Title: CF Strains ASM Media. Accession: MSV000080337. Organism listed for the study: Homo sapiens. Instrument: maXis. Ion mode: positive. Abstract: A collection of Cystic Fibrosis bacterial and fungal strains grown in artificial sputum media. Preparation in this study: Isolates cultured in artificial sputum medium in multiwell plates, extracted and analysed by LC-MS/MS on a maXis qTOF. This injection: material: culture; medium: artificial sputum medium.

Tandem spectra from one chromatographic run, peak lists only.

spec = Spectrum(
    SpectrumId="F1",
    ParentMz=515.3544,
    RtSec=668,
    mzs=np.array([164.148, 185.158, 234.145, 242.842, 247.201, 257.275, 267.774, 281.264, 283.271, 291.198, 319.795, 331.836, 406.468, 408.784, 432.390, 453.787, 464.341, 469.317, 469.362, 504.714, 512.523, 515.354]),
    intensities=np.array([13, 11, 13, 13, 15, 20, 13, 12, 15, 16, 15, 12, 12, 18, 16, 12, 15, 15, 14, 14, 22, 100])
)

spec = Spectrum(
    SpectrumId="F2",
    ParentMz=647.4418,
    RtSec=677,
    mzs=np.array([123.113, 132.089, 187.143, 199.134, 212.064, 231.144, 242.281, 250.257, 262.109, 263.257, 264.267, 265.274, 300.291, 346.171, 351.249, 400.769, 420.946, 474.288, 587.418, 628.598, 629.608, 647.436]),
    intensities=np.array([16, 15, 17, 16, 14, 14, 18, 15, 15, 23, 100, 22, 14, 17, 16, 17, 19, 19, 17, 24, 16, 66])
)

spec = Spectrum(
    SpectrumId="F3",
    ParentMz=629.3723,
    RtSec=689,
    mzs=np.array([87.049, 117.088, 130.082, 220.964, 247.245, 285.103, 317.206, 343.090, 347.100, 355.078, 427.213, 432.976, 462.996, 501.842, 528.349, 545.479, 556.354, 584.472, 585.391, 625.930, 626.308, 629.375]),
    intensities=np.array([7, 9, 10, 7, 12, 6, 7, 6, 6, 9, 7, 6, 7, 8, 8, 8, 8, 6, 6, 7, 6, 100])
)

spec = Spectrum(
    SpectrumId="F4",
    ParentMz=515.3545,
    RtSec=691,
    mzs=np.array([80.945, 107.087, 119.090, 129.066, 151.074, 153.183, 184.072, 231.794, 255.060, 256.265, 263.242, 283.258, 288.139, 294.180, 318.801, 346.926, 353.226, 469.339, 481.270, 512.508, 513.516, 515.352]),
    intensities=np.array([12, 11, 14, 15, 16, 12, 14, 11, 13, 12, 14, 21, 13, 13, 13, 11, 14, 11, 13, 18, 23, 100])
)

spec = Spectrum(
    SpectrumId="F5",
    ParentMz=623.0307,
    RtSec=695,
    mzs=np.array([87.046, 153.128, 156.094, 186.124, 215.144, 255.168, 266.189, 273.698, 281.269, 368.954, 478.326, 495.945, 551.325, 581.026, 603.638, 607.091, 607.396, 607.591, 619.360, 620.382, 621.357, 623.033]),
    intensities=np.array([26, 24, 26, 35, 24, 21, 22, 23, 26, 21, 23, 21, 21, 29, 23, 25, 42, 24, 63, 33, 24, 100])
)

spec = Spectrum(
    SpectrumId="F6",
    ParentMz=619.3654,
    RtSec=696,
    mzs=np.array([87.057, 211.090, 226.067, 262.257, 263.959, 291.223, 379.758, 409.270, 413.977, 416.006, 435.249, 455.974, 457.270, 491.309, 499.267, 540.003, 558.026, 559.031, 573.362, 616.592, 617.406, 619.366]),
    intensities=np.array([19, 16, 19, 23, 22, 21, 16, 18, 18, 20, 17, 16, 20, 17, 18, 18, 17, 20, 26, 29, 19, 100])
)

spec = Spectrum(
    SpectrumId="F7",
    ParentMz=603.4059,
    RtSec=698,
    mzs=np.array([121.097, 124.121, 128.115, 130.157, 136.125, 152.053, 156.139, 163.073, 184.067, 264.266, 324.293, 360.255, 371.161, 495.291, 506.006, 517.549, 533.360, 600.585, 600.624, 601.438, 601.492, 603.403]),
    intensities=np.array([11, 13, 11, 12, 11, 12, 10, 12, 11, 10, 9, 10, 11, 10, 11, 9, 11, 9, 9, 10, 13, 100])
)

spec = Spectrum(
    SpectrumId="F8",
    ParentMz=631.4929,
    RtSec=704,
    mzs=np.array([128.115, 149.136, 170.969, 175.030, 264.282, 276.265, 309.251, 362.136, 371.165, 419.245, 474.227, 474.314, 474.392, 475.312, 530.374, 542.396, 586.427, 587.438, 610.442, 629.422, 629.567, 631.495]),
    intensities=np.array([15, 13, 11, 14, 12, 11, 11, 12, 10, 13, 11, 27, 11, 31, 100, 11, 22, 17, 18, 15, 16, 44])
)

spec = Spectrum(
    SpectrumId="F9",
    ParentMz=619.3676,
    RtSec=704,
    mzs=np.array([87.046, 95.085, 133.087, 203.132, 254.147, 264.266, 268.303, 275.087, 285.104, 303.229, 314.199, 337.235, 359.293, 373.974, 432.005, 477.991, 497.492, 530.370, 540.011, 573.367, 573.410, 619.363]),
    intensities=np.array([38, 32, 26, 32, 38, 29, 32, 26, 26, 28, 31, 29, 30, 28, 31, 53, 27, 26, 36, 42, 28, 100])
)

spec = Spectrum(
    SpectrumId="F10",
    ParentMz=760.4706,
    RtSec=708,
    mzs=np.array([86.093, 155.011, 184.075, 185.076, 215.085, 223.062, 233.182, 239.089, 269.178, 285.016, 289.196, 312.194, 355.073, 362.693, 429.085, 554.312, 661.616, 704.396, 757.575, 757.694, 758.560, 760.471]),
    intensities=np.array([8, 9, 42, 14, 8, 8, 8, 9, 8, 8, 9, 10, 10, 8, 9, 30, 8, 8, 34, 13, 26, 100])
)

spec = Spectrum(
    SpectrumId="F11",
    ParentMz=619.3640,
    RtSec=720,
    mzs=np.array([87.045, 111.042, 178.006, 197.078, 245.974, 248.976, 256.259, 263.252, 272.968, 273.001, 341.303, 351.969, 357.179, 378.272, 417.747, 495.986, 496.982, 539.999, 573.355, 616.567, 616.636, 619.363]),
    intensities=np.array([16, 16, 19, 18, 16, 19, 19, 18, 16, 16, 17, 16, 18, 21, 17, 17, 16, 33, 30, 24, 17, 100])
)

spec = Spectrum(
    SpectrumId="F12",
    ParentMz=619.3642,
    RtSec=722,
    mzs=np.array([81.069, 125.993, 158.964, 212.165, 242.286, 281.260, 327.230, 342.298, 393.981, 413.980, 436.973, 455.982, 462.376, 477.996, 478.066, 541.012, 558.019, 573.281, 616.571, 617.401, 617.503, 619.364]),
    intensities=np.array([30, 32, 29, 38, 42, 30, 80, 29, 32, 31, 42, 34, 31, 29, 31, 39, 69, 38, 31, 36, 39, 100])
)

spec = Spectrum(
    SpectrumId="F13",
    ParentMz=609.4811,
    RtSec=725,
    mzs=np.array([177.127, 254.978, 276.159, 280.267, 283.265, 310.304, 323.312, 325.070, 327.226, 328.231, 341.325, 373.343, 402.319, 416.310, 481.274, 489.328, 517.458, 539.830, 575.296, 607.332, 607.503, 609.482]),
    intensities=np.array([9, 13, 9, 9, 9, 10, 9, 9, 100, 28, 10, 10, 9, 12, 9, 10, 10, 10, 8, 9, 9, 25])
)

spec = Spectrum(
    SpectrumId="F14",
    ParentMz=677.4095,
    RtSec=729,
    mzs=np.array([140.065, 183.062, 236.136, 244.965, 292.308, 293.315, 294.320, 327.230, 345.997, 371.180, 372.176, 377.333, 430.255, 444.363, 575.458, 577.577, 609.486, 610.489, 611.439, 633.408, 645.411, 677.414]),
    intensities=np.array([14, 14, 18, 14, 14, 18, 16, 73, 16, 20, 15, 17, 14, 15, 17, 17, 100, 28, 15, 17, 23, 71])
)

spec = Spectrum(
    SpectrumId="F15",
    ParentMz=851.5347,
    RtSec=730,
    mzs=np.array([81.072, 177.124, 215.158, 264.266, 288.196, 327.221, 336.994, 449.275, 609.322, 717.419, 721.470, 729.691, 753.607, 786.493, 789.495, 793.482, 807.993, 818.646, 848.652, 849.569, 849.659, 851.529]),
    intensities=np.array([14, 12, 10, 10, 14, 12, 10, 11, 10, 10, 11, 10, 10, 10, 11, 11, 22, 10, 22, 24, 19, 100])
)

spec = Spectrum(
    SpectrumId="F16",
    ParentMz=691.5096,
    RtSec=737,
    mzs=np.array([87.047, 190.903, 207.134, 221.077, 241.067, 242.306, 304.185, 391.354, 407.013, 539.275, 550.493, 551.488, 562.985, 579.378, 582.940, 591.529, 609.469, 687.605, 687.928, 689.432, 689.500, 691.510]),
    intensities=np.array([12, 13, 14, 12, 12, 12, 19, 13, 13, 14, 15, 21, 13, 17, 12, 12, 12, 15, 12, 22, 36, 100])
)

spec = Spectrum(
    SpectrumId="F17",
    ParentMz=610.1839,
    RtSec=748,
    mzs=np.array([158.969, 167.052, 175.064, 175.830, 221.086, 239.093, 240.091, 281.050, 285.009, 299.063, 326.312, 327.228, 327.257, 355.070, 355.114, 356.069, 357.061, 358.068, 359.201, 415.041, 420.004, 608.499]),
    intensities=np.array([12, 17, 12, 12, 19, 22, 21, 15, 28, 47, 13, 18, 21, 100, 13, 28, 27, 16, 12, 15, 13, 14])
)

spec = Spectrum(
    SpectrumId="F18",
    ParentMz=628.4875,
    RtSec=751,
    mzs=np.array([90.976, 115.072, 199.058, 284.261, 298.289, 323.123, 343.741, 455.184, 503.303, 510.490, 540.841, 559.269, 560.008, 560.500, 561.503, 562.508, 562.588, 582.484, 591.001, 612.411, 626.412, 626.571]),
    intensities=np.array([8, 10, 7, 8, 7, 8, 10, 9, 9, 8, 7, 8, 6, 100, 58, 19, 9, 7, 7, 7, 9, 7])
)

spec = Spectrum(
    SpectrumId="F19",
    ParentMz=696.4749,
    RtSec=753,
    mzs=np.array([53.966, 87.042, 99.069, 106.997, 200.117, 235.089, 261.170, 311.327, 318.165, 347.012, 357.281, 376.967, 398.417, 429.271, 488.322, 559.553, 560.500, 561.054, 561.504, 562.520, 573.363, 692.604]),
    intensities=np.array([10, 13, 12, 8, 19, 9, 9, 12, 10, 12, 9, 9, 11, 9, 11, 10, 100, 10, 37, 14, 9, 13])
)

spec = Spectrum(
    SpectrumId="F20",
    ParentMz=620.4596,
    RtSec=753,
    mzs=np.array([137.098, 141.091, 206.969, 289.954, 310.322, 360.327, 412.345, 413.981, 457.274, 472.295, 477.997, 540.007, 542.492, 558.034, 560.500, 561.503, 562.745, 573.366, 589.887, 618.464, 618.586, 618.701]),
    intensities=np.array([23, 19, 22, 39, 27, 21, 19, 24, 20, 28, 19, 57, 21, 22, 100, 82, 20, 22, 26, 19, 25, 20])
)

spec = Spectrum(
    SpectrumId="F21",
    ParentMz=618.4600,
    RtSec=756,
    mzs=np.array([87.044, 116.970, 250.912, 255.095, 282.284, 285.957, 339.242, 353.952, 369.356, 371.192, 405.847, 409.294, 487.395, 539.996, 550.472, 553.517, 557.424, 560.501, 561.507, 571.997, 574.386, 615.584]),
    intensities=np.array([16, 19, 13, 21, 14, 17, 14, 14, 14, 14, 15, 14, 18, 18, 14, 15, 14, 100, 80, 15, 15, 27])
)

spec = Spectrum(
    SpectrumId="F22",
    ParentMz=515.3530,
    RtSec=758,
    mzs=np.array([210.092, 256.261, 260.172, 264.265, 265.285, 283.259, 284.275, 334.797, 336.801, 337.195, 365.169, 411.276, 418.735, 426.799, 427.797, 471.323, 512.507, 513.190, 513.397, 513.447, 513.507, 515.355]),
    intensities=np.array([12, 26, 17, 25, 14, 17, 15, 10, 10, 12, 13, 10, 13, 10, 11, 11, 18, 11, 12, 10, 12, 100])
)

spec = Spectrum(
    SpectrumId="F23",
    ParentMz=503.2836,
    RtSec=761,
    mzs=np.array([123.120, 172.047, 205.031, 226.878, 242.284, 247.010, 264.266, 280.141, 313.150, 323.091, 327.306, 401.298, 413.103, 457.277, 458.288, 482.483, 482.994, 487.500, 500.525, 501.343, 501.536, 503.278]),
    intensities=np.array([12, 13, 13, 13, 14, 17, 16, 14, 13, 16, 13, 13, 17, 66, 26, 14, 14, 14, 21, 14, 20, 100])
)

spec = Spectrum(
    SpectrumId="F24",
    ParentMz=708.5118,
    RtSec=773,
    mzs=np.array([282.321, 340.375, 348.023, 380.855, 449.280, 495.266, 495.338, 497.273, 550.137, 551.275, 551.329, 551.426, 552.331, 559.257, 607.388, 608.391, 609.392, 663.452, 664.454, 665.458, 687.478, 705.422]),
    intensities=np.array([8, 11, 7, 7, 7, 51, 7, 10, 7, 7, 100, 8, 26, 7, 84, 46, 21, 64, 25, 23, 11, 7])
)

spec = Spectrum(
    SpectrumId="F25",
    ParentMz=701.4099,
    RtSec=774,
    mzs=np.array([87.044, 115.077, 124.997, 158.123, 175.135, 184.073, 185.077, 210.069, 254.065, 258.159, 301.267, 322.181, 349.259, 380.429, 543.494, 586.527, 601.526, 607.381, 698.444, 698.727, 699.022, 701.411]),
    intensities=np.array([15, 15, 15, 16, 13, 100, 13, 11, 17, 20, 12, 20, 11, 12, 13, 12, 11, 24, 12, 16, 20, 85])
)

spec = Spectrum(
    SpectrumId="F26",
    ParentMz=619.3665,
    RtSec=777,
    mzs=np.array([106.950, 125.990, 269.932, 310.931, 310.987, 312.992, 329.122, 331.108, 345.077, 355.371, 416.955, 475.991, 477.981, 518.970, 540.005, 560.501, 563.330, 574.353, 616.593, 616.651, 617.579, 619.367]),
    intensities=np.array([16, 23, 16, 18, 17, 20, 15, 18, 16, 15, 19, 19, 31, 21, 44, 31, 19, 20, 24, 17, 33, 100])
)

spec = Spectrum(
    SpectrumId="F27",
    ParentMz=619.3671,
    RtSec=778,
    mzs=np.array([121.101, 127.115, 270.001, 292.233, 312.194, 373.386, 415.965, 417.000, 445.324, 457.279, 475.991, 478.012, 492.327, 503.358, 509.464, 540.008, 573.359, 577.320, 611.135, 616.449, 617.861, 619.365]),
    intensities=np.array([26, 29, 30, 33, 27, 26, 32, 33, 29, 31, 29, 27, 29, 29, 27, 45, 43, 27, 26, 28, 32, 100])
)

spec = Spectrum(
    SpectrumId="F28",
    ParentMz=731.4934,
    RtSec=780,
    mzs=np.array([69.973, 87.048, 93.070, 137.059, 184.071, 185.077, 203.131, 215.165, 400.391, 589.523, 595.510, 660.598, 685.431, 686.439, 687.440, 687.521, 687.966, 688.449, 688.608, 689.442, 691.024, 727.466]),
    intensities=np.array([3, 4, 3, 3, 4, 3, 3, 4, 4, 4, 3, 3, 7, 100, 70, 6, 3, 27, 3, 5, 3, 4])
)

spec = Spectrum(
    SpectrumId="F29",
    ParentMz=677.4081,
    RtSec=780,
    mzs=np.array([307.107, 383.139, 439.204, 440.205, 463.728, 495.145, 495.267, 495.375, 496.270, 497.284, 551.330, 551.422, 552.332, 607.239, 607.392, 608.396, 609.428, 637.592, 662.373, 663.454, 664.455, 677.406]),
    intensities=np.array([3, 2, 9, 2, 2, 2, 61, 4, 18, 2, 85, 2, 20, 2, 100, 23, 2, 2, 2, 56, 22, 9])
)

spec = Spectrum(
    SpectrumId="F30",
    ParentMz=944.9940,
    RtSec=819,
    mzs=np.array([115.034, 305.987, 328.152, 380.854, 422.047, 459.917, 549.189, 561.495, 583.401, 622.037, 648.818, 672.881, 709.115, 740.534, 745.351, 747.730, 748.910, 754.490, 780.799, 793.812, 860.615, 944.987]),
    intensities=np.array([22, 27, 22, 28, 23, 24, 22, 23, 30, 42, 24, 29, 31, 36, 29, 25, 26, 35, 36, 28, 23, 100])
)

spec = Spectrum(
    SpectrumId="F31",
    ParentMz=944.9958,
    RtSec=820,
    mzs=np.array([160.093, 337.910, 343.955, 413.386, 460.309, 495.857, 543.901, 595.170, 615.909, 647.857, 668.356, 692.733, 723.640, 729.287, 763.543, 769.178, 790.840, 798.630, 909.842, 922.054, 936.227, 944.992]),
    intensities=np.array([28, 23, 23, 35, 25, 26, 32, 35, 31, 26, 34, 36, 26, 32, 32, 31, 37, 29, 28, 27, 27, 100])
)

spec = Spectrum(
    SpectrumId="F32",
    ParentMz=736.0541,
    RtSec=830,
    mzs=np.array([115.036, 165.209, 232.963, 384.046, 435.337, 454.887, 456.810, 481.025, 515.285, 571.159, 583.323, 585.226, 608.826, 612.520, 622.036, 632.081, 636.999, 644.010, 644.126, 644.728, 672.917, 687.808]),
    intensities=np.array([10, 8, 9, 9, 13, 11, 13, 13, 12, 9, 18, 9, 13, 12, 9, 13, 12, 100, 11, 11, 12, 8])
)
